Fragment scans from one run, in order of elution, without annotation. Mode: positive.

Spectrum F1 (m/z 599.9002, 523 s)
strong (>30%): 309.2862
medium (5-30%): 133.0886 310.2889
weak (<5%): 89.0633

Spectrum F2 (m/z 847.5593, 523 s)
strong (>30%): 847.5594
weak (<5%): 283.2697 284.2735 285.2764 311.3023

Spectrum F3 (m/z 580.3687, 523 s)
strong (>30%): 309.2860 580.3644
medium (5-30%): 310.2896
weak (<5%): 89.0628 133.0888 265.2599 311.2934 577.3542 577.8594

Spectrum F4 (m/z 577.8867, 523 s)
strong (>30%): 309.2859
medium (5-30%): 133.0885 310.2896
weak (<5%): 265.2597

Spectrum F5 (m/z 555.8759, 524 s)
strong (>30%): 309.2880
medium (5-30%): 133.0904 310.2914
weak (<5%): 89.0633 265.2603 311.2943

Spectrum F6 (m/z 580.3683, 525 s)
strong (>30%): 309.2884 580.3677
medium (5-30%): 133.0898 310.2917
weak (<5%): 89.0627 177.1175

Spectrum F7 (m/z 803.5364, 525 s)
strong (>30%): 803.5365
weak (<5%): 133.0888 184.0791 283.2715 284.2752 285.2787 309.2888 311.3046 312.3039 801.5184

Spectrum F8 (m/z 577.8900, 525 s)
strong (>30%): 309.2878
medium (5-30%): 133.0892 310.2908
weak (<5%): 89.0634 177.1173

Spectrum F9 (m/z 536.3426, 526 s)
strong (>30%): 309.2889 536.3417
medium (5-30%): 310.2926
weak (<5%): 89.0628 95.0893 133.0906 311.2953 533.3330 533.8358

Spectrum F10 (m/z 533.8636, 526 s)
strong (>30%): 309.2886
medium (5-30%): 133.0911 310.2918
weak (<5%): 89.0650 99.0475 121.1058 135.1214 265.2603

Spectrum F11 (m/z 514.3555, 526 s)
strong (>30%): 309.2888
medium (5-30%): 89.0637 310.2921 511.3205 511.8191
weak (<5%): 121.1061 133.0905 311.2961 512.3203

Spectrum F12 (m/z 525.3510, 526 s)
strong (>30%): 309.2887
medium (5-30%): 89.0638 133.0911 310.2920 522.6136 523.6185
weak (<5%): 95.0881 135.1207 177.1179 311.3010

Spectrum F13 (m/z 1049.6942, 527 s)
strong (>30%): 1049.6930
medium (5-30%): 309.2890 310.2924
weak (<5%): 89.0631 133.0896 177.1173 311.2952 353.3157 1045.7285 1046.7450

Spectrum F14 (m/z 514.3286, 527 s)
strong (>30%): 309.2889 514.3279
medium (5-30%): 133.0904 310.2933 511.8218
weak (<5%): 89.0627 135.1203 511.3197

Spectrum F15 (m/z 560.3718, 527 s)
strong (>30%): 309.2885 560.3705
medium (5-30%): 310.2918 558.3566
weak (<5%): 89.0635 121.1049 133.0903 144.0811 177.1149 283.2720 311.2961 393.2220 557.3611 557.8642 558.8579

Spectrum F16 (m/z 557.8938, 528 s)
strong (>30%): 309.2885
medium (5-30%): 133.0908 310.2917
weak (<5%): 89.0640 265.2598 311.2959

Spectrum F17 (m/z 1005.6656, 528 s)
strong (>30%): 309.2883 1005.6656
medium (5-30%): 133.0905 310.2927
weak (<5%): 89.0634 177.1182 311.2964 335.3047 353.3145 441.3725 987.7081 1001.7165

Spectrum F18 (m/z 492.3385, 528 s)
strong (>30%): 309.2884
medium (5-30%): 133.0911 310.2914 489.3052 489.8039
weak (<5%): 89.0628 251.0901

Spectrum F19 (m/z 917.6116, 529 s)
strong (>30%): 917.6118
medium (5-30%): 309.2891
weak (<5%): 133.0894 310.2925 311.2962 913.6581 914.6602

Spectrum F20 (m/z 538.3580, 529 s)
strong (>30%): 309.2891 538.3577
medium (5-30%): 310.2926 536.3447 536.8431
weak (<5%): 89.0642 95.0900 133.0898 144.0821 393.2215 535.3460

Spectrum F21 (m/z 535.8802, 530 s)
strong (>30%): 309.2896
medium (5-30%): 133.0918 310.2928
weak (<5%): 89.0621 121.1061 265.2634

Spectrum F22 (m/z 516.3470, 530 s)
strong (>30%): 309.2889 516.3435
medium (5-30%): 310.2922
weak (<5%): 89.0641 95.0896 135.1216 349.1965 513.3363 513.8350 514.3307 514.8289

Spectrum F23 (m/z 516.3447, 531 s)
strong (>30%): 309.2891 516.3447
medium (5-30%): 310.2919 514.3289 514.8291
weak (<5%): 89.0646 95.0885 133.0895 135.1234 184.0784 247.2485 265.2610 349.1977 513.3279

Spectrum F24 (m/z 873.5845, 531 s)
strong (>30%): 873.5835
medium (5-30%): 309.2893
weak (<5%): 133.0904 199.1759 227.2077 310.2934 311.2965

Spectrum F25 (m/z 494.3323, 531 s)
strong (>30%): 309.2894 494.3307
medium (5-30%): 310.2924 491.3217
weak (<5%): 89.0638 95.0891 121.1042 133.0918 135.1201 174.0757 196.0917 265.2629 491.8260 492.3180 492.8170

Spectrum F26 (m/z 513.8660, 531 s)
strong (>30%): 309.2890
medium (5-30%): 310.2921 511.3183
weak (<5%): 89.0615 95.0900 133.0889 135.1224 247.2496 265.2618 283.2736 511.8244

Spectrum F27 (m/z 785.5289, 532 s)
strong (>30%): 184.0795 785.5289
weak (<5%): 185.0825 309.2896 310.2927

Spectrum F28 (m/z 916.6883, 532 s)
strong (>30%): 309.2894
medium (5-30%): 133.0908 177.1181 310.2930 916.6876
weak (<5%): 89.0638 353.3174 899.6607

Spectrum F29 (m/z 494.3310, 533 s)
strong (>30%): 309.2895 492.3167 494.3333
medium (5-30%): 89.0662 111.0475 133.0911 135.1187 310.2939 491.3219 491.8304 492.5646 492.8239
weak (<5%): 83.0893 265.2619

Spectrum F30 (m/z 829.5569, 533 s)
strong (>30%): 309.2896 829.5566
medium (5-30%): 133.0909 227.2082 310.2937
weak (<5%): 171.1436 177.1185 184.0790 199.1776 311.2946 811.6077

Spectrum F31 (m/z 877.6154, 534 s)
strong (>30%): 877.6158
medium (5-30%): 309.2892 310.2928
weak (<5%): 133.0908 311.2959 873.5844 873.6622 874.5883 874.6620 875.5908

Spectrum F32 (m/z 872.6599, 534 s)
strong (>30%): 309.2891
medium (5-30%): 133.0905 177.1181 310.2925 872.6595
weak (<5%): 89.0639 353.3166 855.6322

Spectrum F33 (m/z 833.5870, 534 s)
strong (>30%): 833.5879
weak (<5%): 133.0908 309.2889 310.2927 311.2960 829.5570 830.5599 830.6364 831.5654

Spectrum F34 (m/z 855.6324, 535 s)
strong (>30%): 309.2893
medium (5-30%): 133.0898 199.1748 227.2094 310.2926
weak (<5%): 89.0640 177.1178 311.2967 852.5709

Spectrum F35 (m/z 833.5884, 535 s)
strong (>30%): 833.5887
medium (5-30%): 309.2894 310.2928
weak (<5%): 133.0911 311.2966 829.5554 830.5605 831.5648

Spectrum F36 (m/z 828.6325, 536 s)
strong (>30%): 309.2893
medium (5-30%): 133.0911 310.2928 828.6325
weak (<5%): 177.1182

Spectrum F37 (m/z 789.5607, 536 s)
strong (>30%): 789.5608
medium (5-30%): 184.0796
weak (<5%): 185.0828 309.2891 310.2928 311.2961 603.5546 785.5289 786.5328 786.6234 787.5382 787.6322

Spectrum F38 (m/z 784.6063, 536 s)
strong (>30%): 184.0795 309.2893
medium (5-30%): 133.0907 310.2928 784.6068
weak (<5%): 177.1181 767.5781

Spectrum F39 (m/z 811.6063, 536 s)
strong (>30%): 184.0795 309.2896
medium (5-30%): 133.0914 199.1770 227.2081 310.2926
weak (<5%): 89.0641 177.1193 311.2949 627.5538 808.5398 808.6075

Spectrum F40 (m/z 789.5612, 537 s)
strong (>30%): 789.5614
medium (5-30%): 184.0798
weak (<5%): 185.0831 309.2898 310.2934 311.2955 603.5558 605.5711 785.5276 786.5341 786.6266 787.5363 787.6302

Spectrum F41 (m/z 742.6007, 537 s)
strong (>30%): 184.0799 309.2898
medium (5-30%): 185.0833 310.2935 742.6007

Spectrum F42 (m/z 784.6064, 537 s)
strong (>30%): 184.0799 309.2900
medium (5-30%): 133.0904 185.0831 310.2934 784.6102

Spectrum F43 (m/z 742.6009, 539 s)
strong (>30%): 184.0799
medium (5-30%): 185.0832 309.2899 742.6011
weak (<5%): 310.2929

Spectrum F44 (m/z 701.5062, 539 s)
strong (>30%): 701.5062
medium (5-30%): 184.0799
weak (<5%): 185.0833 309.2903 310.2936 311.2973 339.3030 698.4796 699.4855

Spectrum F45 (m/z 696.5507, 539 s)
strong (>30%): 309.2897
medium (5-30%): 133.0912 310.2931
weak (<5%): 311.2970

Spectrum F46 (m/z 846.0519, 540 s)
strong (>30%): 199.1759 227.2085 846.0467
medium (5-30%): 171.1437 228.2117 255.2408
weak (<5%): 89.0634 133.0908 172.1483 177.1183 200.1790 256.2447 481.2784 525.3101 842.5367 843.0432 843.5401 844.0489

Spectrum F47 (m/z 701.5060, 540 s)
strong (>30%): 184.0795 701.5061
medium (5-30%): 339.3009 698.4786
weak (<5%): 185.0829 699.4810

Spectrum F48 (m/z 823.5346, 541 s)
strong (>30%): 199.1765 227.2088 823.5316
medium (5-30%): 133.0912 171.1444 228.2121 255.2409
weak (<5%): 89.0641 155.1492 177.1188 184.0809 200.1797 256.2442 309.2904 481.2788 820.5235 821.0336 821.5812

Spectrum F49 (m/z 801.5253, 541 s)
strong (>30%): 199.1764 227.2084 801.5176
medium (5-30%): 171.1441 228.2127 255.2410
weak (<5%): 89.0638 133.0905 155.1480 172.1467 177.1181 184.0797 200.1796 256.2453 437.2509 798.5085 799.0143 799.5239

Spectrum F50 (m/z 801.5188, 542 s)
strong (>30%): 199.1757 227.2079 801.5139
medium (5-30%): 171.1434 228.2109 255.2397
weak (<5%): 89.0638 133.0905 155.1486 172.1469 177.1181 183.1822 184.0793 200.1785 256.2422 798.5070 799.0113 799.5097

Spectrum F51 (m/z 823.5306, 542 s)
strong (>30%): 823.5283
medium (5-30%): 171.1436 199.1757 227.2077 255.2402
weak (<5%): 89.0637 133.0910 172.1464 177.1158 184.0787 200.1796 228.2114 256.2438 309.2895 437.2506 525.3037 821.0278 821.5333

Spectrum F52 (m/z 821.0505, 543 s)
strong (>30%): 171.1430 184.0789 199.1758 227.2077 255.2405
medium (5-30%): 89.0632 133.0900 172.1477 177.1187 185.0818 200.1788 228.2113 256.2431 309.2887 481.2772 525.3051 817.5569 818.5587

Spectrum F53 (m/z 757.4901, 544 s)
strong (>30%): 184.0782 757.4833
medium (5-30%): 171.1433 185.0826 199.1744 227.2062 255.2383
weak (<5%): 133.0891 200.1781 228.2104

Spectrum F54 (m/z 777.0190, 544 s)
strong (>30%): 171.1429 184.0785 199.1749 227.2067 255.2392
medium (5-30%): 133.0895 172.1459 177.1172 185.0812 200.1779 228.2103 256.2420 387.3004 388.3050 773.5242
weak (<5%): 155.1472 392.3069 773.6137

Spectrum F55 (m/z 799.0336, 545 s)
strong (>30%): 171.1426 184.0779 199.1752 227.2068 255.2391
medium (5-30%): 89.0627 133.0901 172.1468 177.1181 185.0808 200.1773 228.2110 256.2415 437.2486 481.2751 525.3026 796.6389
weak (<5%): 155.1480

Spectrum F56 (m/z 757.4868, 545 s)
strong (>30%): 184.0780 757.4829
medium (5-30%): 171.1422 185.0811 199.1745 227.2062 255.2383
weak (<5%): 133.0896 228.2100

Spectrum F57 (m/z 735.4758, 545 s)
strong (>30%): 184.0782 735.4697
medium (5-30%): 171.1430 185.0814 199.1743 227.2066 255.2379
weak (<5%): 200.1780 228.2096

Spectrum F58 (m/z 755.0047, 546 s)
strong (>30%): 184.0782 199.1752 227.2067
medium (5-30%): 133.0903 171.1425 200.1777 228.2102 255.2386 256.2429 361.2836
weak (<5%): 89.0632 172.1461 185.0812 392.3051

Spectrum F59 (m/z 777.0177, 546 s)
strong (>30%): 171.1432 184.0783 199.1747 227.2063 255.2382
medium (5-30%): 133.0895 185.0801 200.1787 228.2094 256.2426 387.2995 388.3036
weak (<5%): 172.1457 392.3048 481.2770 520.3511 773.6099 774.6173

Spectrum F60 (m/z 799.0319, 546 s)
strong (>30%): 171.1420 184.0784 227.2061 255.2379
medium (5-30%): 133.0885 172.1464 185.0807 199.1749 228.2104 256.2424 481.2773 796.6375
weak (<5%): 89.0629 200.1783 297.2854 393.2265 437.2473 795.6241

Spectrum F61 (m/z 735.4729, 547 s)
strong (>30%): 184.0782 735.4691
medium (5-30%): 171.1423 185.0811 199.1748 227.2066 255.2388
weak (<5%): 133.0890 200.1779 228.2091

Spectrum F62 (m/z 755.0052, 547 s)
strong (>30%): 184.0779
medium (5-30%): 133.0900 171.1423 199.1740 227.2063 255.2386 361.2822
weak (<5%): 185.0806 200.1767 228.2098 256.2421

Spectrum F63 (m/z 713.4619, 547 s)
strong (>30%): 199.1747 227.2068 713.4556
medium (5-30%): 171.1427 184.0778 255.2395
weak (<5%): 89.0629 133.0893 155.1488 172.1453 177.1151 183.1769 200.1785 228.2103 256.2431 287.1566 311.3039 710.4450

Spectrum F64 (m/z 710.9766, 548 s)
strong (>30%): 171.1425 199.1750 227.2062 255.2389
medium (5-30%): 89.0625 133.0898 155.1481 184.0789 200.1774 228.2104 256.2407
weak (<5%): 95.0893 127.1158 172.1475 177.1152 183.1815 243.1260 393.2211

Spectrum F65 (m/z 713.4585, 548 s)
strong (>30%): 713.4544
medium (5-30%): 171.1419 184.0775 199.1744 227.2068 255.2385
weak (<5%): 89.0629 95.0887 133.0901 155.1492 172.1449 177.1171 183.1813 200.1781 228.2096 256.2419 710.4424 711.4454

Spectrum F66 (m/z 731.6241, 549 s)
strong (>30%): 184.0780
medium (5-30%): 185.0818 227.2066 255.2385
weak (<5%): 171.1425 199.1749 731.6241

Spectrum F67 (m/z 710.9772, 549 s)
strong (>30%): 171.1427 199.1743 227.2065 255.2383
medium (5-30%): 89.0621 133.0902 172.1471 184.0784 200.1785 228.2102 256.2428
weak (<5%): 95.0882 177.1166 287.1583 331.1841 337.2796 393.2216 437.2461

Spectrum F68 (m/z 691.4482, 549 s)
strong (>30%): 691.4410
medium (5-30%): 171.1423 199.1742 227.2058 228.2096 255.2382
weak (<5%): 89.0627 109.1062 133.0891 172.1452 177.1169 183.1796 184.0783 200.1789 256.2419 309.2867 688.9386 689.4941

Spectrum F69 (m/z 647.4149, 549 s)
strong (>30%): 311.3024 647.4149
medium (5-30%): 199.1738 227.2070 312.3066
weak (<5%): 89.0622 95.0879 99.0474 133.0908 155.0740 171.1431 200.1780 228.2096 255.2362 256.2404 309.2850 435.2355 437.2491

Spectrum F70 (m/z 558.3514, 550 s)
strong (>30%): 558.3511
medium (5-30%): 171.1421 227.2059 311.3008
weak (<5%): 99.0478 109.1037 127.1156 133.0899 172.1455 183.1772 199.1755 227.1584 228.2094 312.3040 517.3096

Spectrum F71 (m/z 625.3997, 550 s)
strong (>30%): 622.0432 625.3990
medium (5-30%): 311.3018 540.0181 623.0461
weak (<5%): 312.3064 477.9997 558.0332

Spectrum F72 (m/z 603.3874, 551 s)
strong (>30%): 603.3857
medium (5-30%): 311.3015 312.3049
weak (<5%): 89.0634 133.0901 313.3083 435.2253

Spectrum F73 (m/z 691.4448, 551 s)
strong (>30%): 691.4403
medium (5-30%): 133.0896 171.1418 199.1741 227.2059 255.2378 689.4983
weak (<5%): 89.0629 172.1432 177.1150 184.0778 200.1776 228.2078 256.2407 309.2867 311.3007 437.2415 688.4299

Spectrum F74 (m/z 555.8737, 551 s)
strong (>30%): 311.3016
medium (5-30%): 133.0897 171.1415 227.2065 312.3041
weak (<5%): 172.1450 177.1147 311.2362

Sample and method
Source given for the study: food metagenome
Instrument: maXis
Preparation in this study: Standard ethanol extraction; C18 reversed-phase UHPLC; Bruker maXis Impact Q-TOF, positive polarity data-dependent MS/MS.
Extract: ethanol
Method: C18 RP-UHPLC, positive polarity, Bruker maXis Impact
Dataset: GFOP - Food - Plate5 meat
Accession: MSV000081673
